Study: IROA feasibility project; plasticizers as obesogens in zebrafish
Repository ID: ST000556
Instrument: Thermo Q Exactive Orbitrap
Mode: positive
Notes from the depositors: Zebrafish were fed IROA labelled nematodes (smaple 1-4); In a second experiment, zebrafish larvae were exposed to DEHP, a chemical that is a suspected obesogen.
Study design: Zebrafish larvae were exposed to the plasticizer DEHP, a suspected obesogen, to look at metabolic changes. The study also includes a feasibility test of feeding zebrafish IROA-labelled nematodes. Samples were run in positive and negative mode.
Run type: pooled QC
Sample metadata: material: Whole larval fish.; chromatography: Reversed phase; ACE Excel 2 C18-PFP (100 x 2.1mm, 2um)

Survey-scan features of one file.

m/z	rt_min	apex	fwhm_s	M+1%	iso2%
189.102	6.99	4.6e5	2	13	-
151.040	7.00	7.2e5	2	14	-
148.537	7.00	4.0e5	2	-	-
182.069	7.00	2.5e5	2	-	-
139.532	7.00	2.1e5	2	-	-
261.143	7.00	1.6e5	2	15	-
90.976	7.00	1.5e5	52	-	-
271.040	7.01	1.1e6	2	9	-
261.011	7.01	8.2e5	1	7	29
195.113	7.02	1.1e6	2	10	-
130.065	7.02	1.5e5	5	-	-
231.170	7.04	6.5e5	2	12	-
111.044	7.04	9.8e5	2	6	-
169.047	7.04	2.9e5	2	6	-
129.055	7.05	1.1e6	2	6	-
122.528	7.05	8.6e5	2	-	-
134.036	7.05	8.5e5	2	-	-
101.060	7.05	4.6e5	2	6	-
147.065	7.05	3.1e5	2	7	35
131.534	7.05	1.8e5	2	-	-
185.080	7.05	1.3e6	4	-	-
134.044	7.05	2.3e5	2	-	-
312.129	7.05	1.7e5	2	14	-
174.053	7.06	8.8e5	2	9	-
178.123	7.06	3.1e5	7	-	-
125.031	7.06	2.1e5	2	-	-
136.539	7.07	2.6e5	2	-	-
239.148	7.07	9.2e5	2	11	-
261.130	7.07	7.3e5	2	11	2
256.175	7.07	4.3e5	2	15	-
284.206	7.07	1.9e5	2	12	-
167.070	7.08	7.7e5	2	9	-
220.118	7.08	5.9e5	2	9	-
225.072	7.08	5.1e5	4	10	-
150.541	7.08	4.8e5	3	12	-
203.091	7.08	4.7e5	2	11	-
136.073	7.08	4.6e5	4	7	-
139.075	7.08	4.3e5	2	8	-
162.049	7.08	2.4e5	2	16	-
141.536	7.08	2.3e5	4	-	-
193.094	7.09	1.3e6	2	8	1
113.060	7.09	9.1e5	2	5	-
171.113	7.09	6.8e5	2	8	-
154.086	7.09	4.1e5	2	9	-
126.091	7.09	3.3e5	2	9	-
123.536	7.09	1.4e5	2	-	-
126.039	7.09	1.9e5	2	-	-
160.097	7.10	9.6e5	2	8	-
142.086	7.10	2.1e5	2	8	-
182.080	7.10	1.7e5	3	-	-
231.120	7.13	5.2e5	2	8	-
209.138	7.13	3.9e5	2	9	-
201.109	7.13	2.2e5	2	10	-
141.536	7.14	4.0e5	2	-	-
203.092	7.14	3.1e5	2	11	-
167.070	7.14	1.1e6	2	10	-
220.118	7.14	9.6e5	2	10	-
225.072	7.14	8.6e5	2	11	2
150.541	7.14	7.2e5	2	11	-
139.076	7.14	7.1e5	2	7	-
162.049	7.14	4.4e5	2	16	-
158.117	7.14	3.1e5	2	10	-
230.138	7.16	2.9e5	2	11	-
214.090	7.16	2.1e5	2	13	-
399.233	7.17	2.0e5	2	19	-
261.143	7.18	2.8e5	2	13	-
92.522	7.18	3.7e5	81	-	-
99.512	7.19	3.5e5	96	-	-
275.109	7.19	1.9e5	2	10	-
196.060	7.20	3.3e5	2	-	-
121.028	7.20	3.1e5	2	8	-
255.133	7.20	1.8e5	2	13	-
89.507	7.20	1.7e5	57	-	-
70.012	7.21	8.8e5	53	-	-
231.170	7.23	3.9e5	2	13	-
197.066	7.24	5.6e5	2	8	-
168.063	7.24	2.2e5	2	5	-
88.040	7.24	1.9e5	2	-	-
181.084	7.24	2.5e5	2	9	-
267.170	7.24	1.9e5	2	18	-
141.091	7.25	2.3e5	3	7	-
192.069	7.27	3.9e5	2	-	-
139.076	7.28	7.0e5	2	8	-
161.057	7.28	2.4e5	2	8	-
229.154	7.28	1.4e5	2	11	-
196.096	7.29	2.2e5	2	11	-
351.524	7.29	3.1e5	2	55	-
259.074	7.31	1.6e5	2	11	-
166.086	7.31	1.3e6	2	10	-
158.117	7.31	1.3e6	2	9	-
213.109	7.31	1.9e5	2	-	-
135.554	7.31	1.8e5	2	-	-
112.112	7.31	1.3e5	2	-	-
173.117	7.31	4.6e5	2	9	-
191.128	7.31	3.9e5	2	10	-
155.107	7.31	3.6e5	2	11	-
127.039	7.31	2.3e5	2	7	-
181.084	7.32	4.1e5	2	8	-
141.091	7.32	3.2e5	2	7	-
159.102	7.32	1.8e5	2	7	-
127.075	7.33	2.3e5	3	8	-
300.201	7.34	9.2e5	2	13	-
305.156	7.34	5.0e5	2	14	-
283.174	7.34	4.8e5	2	13	-
161.064	7.34	1.7e5	2	14	-
153.127	7.34	5.7e5	2	11	-
135.117	7.34	1.5e5	2	10	-
276.135	7.35	2.1e5	2	15	27
146.980	7.36	1.5e5	20	-	-
135.554	7.37	1.5e5	2	-	-
191.128	7.37	5.7e5	2	10	2
173.117	7.37	5.2e5	2	9	-
155.106	7.37	4.3e5	2	9	-
137.096	7.37	1.4e5	2	-	-
213.109	7.38	2.6e5	2	10	-
253.117	7.38	1.7e5	2	16	-
203.053	7.38	6.3e5	2	8	-
160.045	7.38	5.5e5	2	12	-
171.552	7.38	4.9e5	2	13	-
182.069	7.38	3.6e5	2	-	-
271.041	7.38	2.9e5	1	8	-
151.040	7.38	2.5e5	2	13	-
171.992	7.39	4.1e5	177	-	-
233.095	7.39	4.1e5	11	-	-
158.961	7.39	8.9e5	158	2	-
254.136	7.39	6.8e5	2	14	-
192.138	7.39	4.1e5	3	16	-
89.507	7.39	1.8e5	18	-	-
122.547	7.40	6.3e5	1	-	-
82.537	7.40	5.8e5	140	-	-
126.055	7.40	2.4e5	3	8	-
152.070	7.40	1.7e5	2	-	-
236.127	7.40	1.4e5	2	16	-
100.510	7.41	1.5e5	83	-	-
196.060	7.43	6.7e5	2	10	-
121.028	7.43	2.4e5	2	10	-
253.163	7.43	2.3e5	2	11	-
275.145	7.43	1.9e5	2	13	-
82.022	7.43	1.5e5	40	-	-
113.096	7.45	7.0e5	2	7	-
197.128	7.45	4.0e5	2	10	-
239.088	7.45	3.9e5	2	11	-
148.544	7.45	3.3e5	2	-	-
217.107	7.45	3.1e5	2	12	-
157.549	7.45	2.1e5	2	9	-
234.133	7.45	1.8e5	2	13	-
314.179	7.45	1.8e5	2	12	-
319.136	7.45	1.6e5	2	13	-
181.084	7.46	5.0e5	2	7	-
159.102	7.46	5.5e5	2	9	-
141.091	7.46	5.1e5	2	9	-
176.128	7.46	2.2e5	2	9	-
181.060	7.47	4.0e5	2	7	-
191.128	7.47	1.8e5	2	9	-
155.107	7.47	1.5e5	3	-	-
152.070	7.48	5.9e5	2	8	-
202.086	7.48	2.4e5	2	-	-
144.541	7.48	1.2e6	2	-	-
140.528	7.48	5.9e5	2	-	-
115.039	7.48	5.6e5	2	5	-
135.536	7.48	5.4e5	2	-	-
156.049	7.48	5.3e5	2	16	-
152.036	7.48	3.9e5	2	15	-
254.137	7.48	2.7e5	2	12	-
145.043	7.48	1.4e5	2	-	-
191.092	7.48	1.5e5	2	-	-
133.033	7.48	1.4e5	2	-	-
223.107	7.49	4.1e5	2	12	-
231.170	7.49	8.8e5	2	11	-
148.112	7.49	2.1e5	2	-	-
165.139	7.49	1.8e5	2	-	-
211.082	7.50	1.5e5	2	-	-
276.181	7.51	2.8e5	2	13	-
163.057	7.51	8.7e5	2	13	-
239.088	7.51	7.8e5	1	10	-
154.051	7.51	5.3e5	2	17	-
224.080	7.51	4.7e5	1	24	-
160.133	7.51	3.7e5	2	8	-
143.045	7.51	3.7e5	2	-	-
131.036	7.51	2.9e5	2	-	-
133.539	7.51	2.5e5	2	-	-
140.041	7.51	2.3e5	2	-	-
217.107	7.51	1.9e5	2	12	-
284.080	7.51	1.8e5	2	-	-
134.555	7.51	1.7e5	2	-	-
105.070	7.51	1.6e5	2	10	-
191.128	7.53	2.3e5	3	9	-
125.059	7.53	1.8e5	2	-	-
173.117	7.53	2.1e5	3	9	-
156.102	7.54	1.0e6	2	8	-
349.183	7.54	4.5e5	2	15	-
327.200	7.54	4.0e5	2	15	-
178.084	7.54	2.2e5	2	9	-
165.054	7.54	1.6e5	2	-	-
179.581	7.54	1.6e5	2	-	-
153.091	7.55	2.9e5	2	8	-
245.135	7.55	2.8e5	2	10	-
171.065	7.55	2.4e5	2	11	-
168.073	7.55	1.7e5	2	15	-
267.134	7.55	1.4e5	2	17	-
181.084	7.55	2.9e5	2	7	33
229.118	7.55	1.6e5	2	-	-
141.091	7.55	8.0e5	2	8	-
159.102	7.55	3.7e5	2	7	-
176.128	7.55	1.9e5	2	-	-
89.507	7.55	1.8e5	6	-	-
216.123	7.56	8.3e5	3	11	-
155.107	7.56	1.4e5	4	-	-
121.065	7.56	2.9e5	2	9	-
245.113	7.56	2.8e5	2	10	-
214.107	7.56	2.1e5	2	12	-
232.118	7.56	1.5e5	2	-	-
141.536	7.57	6.4e5	2	-	-
153.044	7.57	5.9e5	2	19	-
149.060	7.57	5.8e5	2	11	-
203.092	7.57	5.6e5	2	11	-
391.134	7.57	4.8e5	2	21	4
167.070	7.57	3.3e5	2	-	-
244.663	7.58	3.0e5	2	30	-
149.117	7.59	8.9e5	9	-	-
115.075	7.59	8.6e5	2	7	-
127.047	7.59	2.4e5	2	-	-
224.091	7.59	2.3e5	2	13	-
199.096	7.59	2.9e5	2	11	-
112.018	7.59	2.0e5	55	-	-
194.175	7.59	1.4e5	10	-	-
213.073	7.60	8.2e5	2	10	-
144.541	7.60	7.0e5	2	-	-
115.039	7.60	4.2e5	2	6	-
156.049	7.60	3.5e5	2	14	-
190.107	7.60	2.8e5	2	9	-
129.055	7.60	2.7e5	2	6	-
140.068	7.60	9.7e5	4	-	-
135.536	7.60	3.5e5	2	-	-
202.090	7.60	1.6e5	2	-	-
102.535	7.61	7.4e5	38	-	-
157.086	7.62	9.2e5	2	9	-
174.113	7.62	5.5e5	2	9	-
245.136	7.62	1.3e5	2	-	-
179.068	7.62	9.0e5	2	8	-
202.144	7.62	2.7e5	2	11	-
170.081	7.62	2.4e5	2	-	-
139.076	7.62	2.2e5	2	-	-
129.091	7.62	7.5e5	2	8	-
104.030	7.62	1.9e5	39	-	-
226.070	7.63	1.9e5	2	-	-
101.527	7.64	2.0e5	2	-	-
89.507	7.64	2.3e5	1	-	-
272.160	7.64	2.2e5	2	-	-
261.123	7.64	2.0e5	2	-	-
193.100	7.65	1.9e5	2	-	-
163.052	7.65	3.1e5	2	-	-
300.086	7.65	2.3e5	3	-	-
153.054	7.65	2.1e5	2	-	-
133.084	7.65	1.7e5	2	-	-
141.110	7.65	8.1e5	2	-	-
74.023	7.65	4.4e5	1	13	-
119.071	7.65	2.4e5	2	-	-
203.111	7.65	2.1e5	3	-	-
246.072	7.65	1.9e5	2	-	-
415.223	7.65	1.8e5	1	-	-
157.076	7.65	1.7e5	3	-	-
77.038	7.65	1.6e5	1	-	-
412.207	7.66	1.2e6	2	38	5
144.081	7.66	8.6e5	2	17	-
392.188	7.66	7.8e5	2	28	-
190.084	7.66	7.2e5	2	-	-
243.052	7.66	6.2e5	3	-	-
162.110	7.66	5.2e5	2	-	-
147.066	7.66	3.9e5	2	-	-
170.060	7.66	3.5e5	2	-	-
134.093	7.66	3.3e5	2	-	-
157.062	7.66	2.8e5	2	-	-
147.099	7.66	2.5e5	2	-	-
249.061	7.66	2.1e5	2	-	-
163.095	7.66	2.1e5	2	-	-
237.087	7.66	1.8e5	2	-	-
75.030	7.66	1.7e5	2	-	-
292.067	7.66	1.4e5	2	-	-
217.130	7.66	1.4e6	2	-	-
139.095	7.66	1.2e6	2	-	-
169.126	7.66	1.2e6	2	-	-
118.065	7.66	1.0e6	2	-	-
214.127	7.66	8.8e5	2	-	-
155.090	7.66	8.3e5	2	-	-
160.076	7.66	8.0e5	3	-	-
423.242	7.66	7.7e5	2	-	-
126.092	7.66	6.2e5	2	-	-
143.072	7.66	5.1e5	2	15	-
237.114	7.66	4.0e5	2	-	-
170.109	7.66	3.9e5	2	-	-
254.088	7.66	3.9e5	3	-	-
115.053	7.66	3.8e5	2	-	-
76.030	7.66	3.7e5	2	-	-
289.050	7.66	3.7e5	3	-	-
154.114	7.66	3.6e5	2	-	-
125.083	7.66	3.4e5	2	-	-
197.102	7.66	2.6e5	2	-	-
363.161	7.66	2.4e5	2	-	-
419.220	7.66	2.2e5	1	-	-
209.606	7.66	2.1e5	2	-	-
232.130	7.66	2.0e5	2	-	-
142.065	7.66	1.9e5	1	-	-
200.104	7.66	1.9e5	2	-	-
458.169	7.66	1.5e5	2	-	-
117.056	7.66	9.2e5	2	9	-
431.259	7.66	7.2e5	2	-	-
151.544	7.66	5.1e5	3	13	-
74.023	7.66	4.5e5	1	-	-
229.589	7.66	2.2e5	2	-	-
358.207	7.66	2.1e5	2	-	-
181.097	7.66	1.8e5	2	-	-
149.060	7.66	1.7e5	2	-	-
203.082	7.66	1.7e5	2	-	-
151.035	7.66	1.7e5	3	-	-
124.084	7.66	1.6e5	1	-	-
399.203	7.66	1.6e5	1	-	-
221.093	7.66	3.9e5	2	-	-
153.106	7.66	2.9e5	2	-	-
142.539	7.66	2.3e5	2	-	-
153.043	7.66	2.3e5	3	-	-
152.071	7.66	2.0e5	2	-	-
148.057	7.66	1.8e5	3	-	-
204.090	7.66	1.7e5	2	-	-
141.536	7.66	1.6e5	2	-	-
126.990	7.66	1.5e5	2	-	-
330.110	7.66	1.4e5	1	-	-
230.138	7.67	7.9e5	3	-	-
223.036	7.67	5.4e5	3	-	-
217.096	7.67	4.1e5	2	-	-
89.507	7.67	2.2e5	1	-	-
228.132	7.67	2.0e5	2	-	-
442.204	7.67	1.3e5	2	-	-
220.116	7.67	1.4e5	1	-	-
79.520	7.67	1.4e5	1	-	-
108.536	7.68	1.7e5	4	-	-
111.541	7.68	2.2e5	5	-	-
377.171	7.69	1.6e5	2	26	-
388.208	7.69	1.4e5	1	-	-
100.033	7.69	5.3e5	7	-	-
211.037	7.69	4.8e5	2	-	-
156.049	7.70	5.4e5	2	12	-
367.136	7.70	1.8e5	2	-	-
144.541	7.70	1.0e6	2	1	3
192.054	7.70	8.8e5	2	17	-
109.065	7.70	8.8e5	2	9	-
111.044	7.70	8.0e5	2	7	-
147.546	7.70	5.0e5	2	-	-
126.531	7.70	4.7e5	2	-	-
252.053	7.70	3.5e5	2	10	-
136.038	7.70	3.5e5	2	-	-
383.101	7.70	1.4e5	2	20	-
81.070	7.70	3.3e5	2	-	-
204.122	7.70	2.7e5	2	-	-
167.557	7.70	1.4e5	2	17	-
217.045	7.70	1.4e5	2	-	-
119.049	7.70	1.3e5	2	-	-
100.029	7.71	1.7e5	93	-	-
124.076	7.71	4.3e5	2	7	-
393.208	7.71	3.6e5	2	22	-
371.226	7.71	3.3e5	2	18	-
245.185	7.71	1.7e5	2	11	-
272.159	7.72	5.3e5	2	3	-
261.123	7.72	4.1e5	2	18	-
264.141	7.72	3.2e5	2	16	-
215.124	7.72	1.6e5	3	-	-
166.050	7.73	1.4e5	2	12	-
156.042	7.73	2.4e5	16	-	-
174.113	7.75	4.7e5	2	9	-
153.091	7.75	2.7e5	2	9	-
211.094	7.75	2.7e5	2	8	-
111.117	7.75	2.5e5	2	8	-
143.551	7.75	1.9e5	2	-	-
134.546	7.75	1.4e5	2	-	-
303.191	7.76	6.9e5	2	16	-
207.113	7.76	1.4e5	2	-	-
229.095	7.76	2.6e5	2	11	-
172.096	7.76	1.5e5	2	-	-
295.128	7.77	5.1e5	2	15	-
155.107	7.77	2.3e5	2	12	-
173.117	7.77	1.6e5	2	12	-
191.128	7.77	1.6e5	2	-	-
145.086	7.77	1.5e5	2	8	-
134.054	7.78	3.3e5	2	-	-
111.080	7.78	2.3e5	2	8	-
145.563	7.78	1.5e5	2	-	-
243.183	7.78	1.5e5	5	-	-
267.180	7.78	1.9e5	2	17	-
289.161	7.78	1.6e5	3	16	-
372.185	7.79	1.6e5	2	17	-
115.075	7.79	3.9e5	3	7	-
296.117	7.80	1.4e5	2	-	-
217.107	7.81	1.1e6	2	11	2
157.549	7.81	2.0e5	2	15	-
257.099	7.81	1.5e5	2	11	-
131.034	7.81	1.3e5	2	-	-
228.063	7.82	9.4e5	2	10	-
146.060	7.82	6.0e5	2	10	-
206.081	7.82	2.2e5	2	13	-
402.234	7.83	2.5e5	2	19	-
